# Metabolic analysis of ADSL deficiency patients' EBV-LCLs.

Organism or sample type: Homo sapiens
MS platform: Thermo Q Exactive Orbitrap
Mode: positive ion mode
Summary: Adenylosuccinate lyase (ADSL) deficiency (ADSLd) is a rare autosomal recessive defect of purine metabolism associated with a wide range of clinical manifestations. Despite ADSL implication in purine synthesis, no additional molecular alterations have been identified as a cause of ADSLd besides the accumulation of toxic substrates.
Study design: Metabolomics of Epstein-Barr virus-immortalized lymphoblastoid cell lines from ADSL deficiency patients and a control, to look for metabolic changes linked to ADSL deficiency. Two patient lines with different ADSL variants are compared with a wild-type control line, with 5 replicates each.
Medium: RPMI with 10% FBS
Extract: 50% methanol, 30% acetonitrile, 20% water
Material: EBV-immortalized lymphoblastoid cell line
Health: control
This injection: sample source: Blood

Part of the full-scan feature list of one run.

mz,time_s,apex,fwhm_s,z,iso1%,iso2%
158.081,217,4.1e5,34,-,-,-
145.061,217,2.3e5,9,-,-,-
212.106,217,2.1e5,56,-,-,-
175.108,217,2.1e5,11,-,-,-
189.073,218,9.2e5,13,-,-,-
210.050,218,2.3e5,16,-,-,-
210.134,218,1.8e5,13,-,-,-
166.107,218,1.1e5,11,-,-,-
174.992,218,9.2e4,13,-,-,-
166.144,218,8.8e4,5,-,-,-
263.110,220,2.2e5,11,-,-,-
250.043,220,1.7e5,14,-,-,-
159.076,220,1.6e5,21,-,-,-
330.008,222,4.5e5,119,-,-,-
190.086,222,2.4e5,19,-,-,-
492.086,222,1.1e5,8,-,-,-
365.207,222,1.1e5,44,-,-,-
494.083,222,9.8e4,11,-,-,-
395.356,222,9.5e4,16,-,-,-
342.169,223,8.1e5,25,-,-,-
103.054,223,7.6e5,16,-,-,-
207.113,223,6.5e5,15,-,-,-
450.194,223,3.4e5,14,-,-,-
118.065,223,3.1e5,18,-,-,-
144.081,223,3.0e5,16,-,-,-
149.060,223,2.0e5,16,-,-,-
265.139,223,1.9e5,14,-,-,-
107.049,223,1.4e5,20,-,-,-
501.182,223,1.1e5,9,-,-,-
226.082,223,1.1e5,9,-,-,-
167.084,223,1.0e5,11,-,-,-
368.047,223,1.0e5,8,-,-,-
323.062,223,9.8e4,14,-,-,-
710.273,223,9.6e4,14,-,-,-
737.283,223,9.2e4,10,-,-,-
404.185,225,6.0e5,11,1,17,-
472.176,225,5.4e5,28,1,16,-
477.205,225,3.4e5,11,-,-,-
131.049,225,1.9e5,19,-,-,-
159.113,225,1.8e5,22,-,-,-
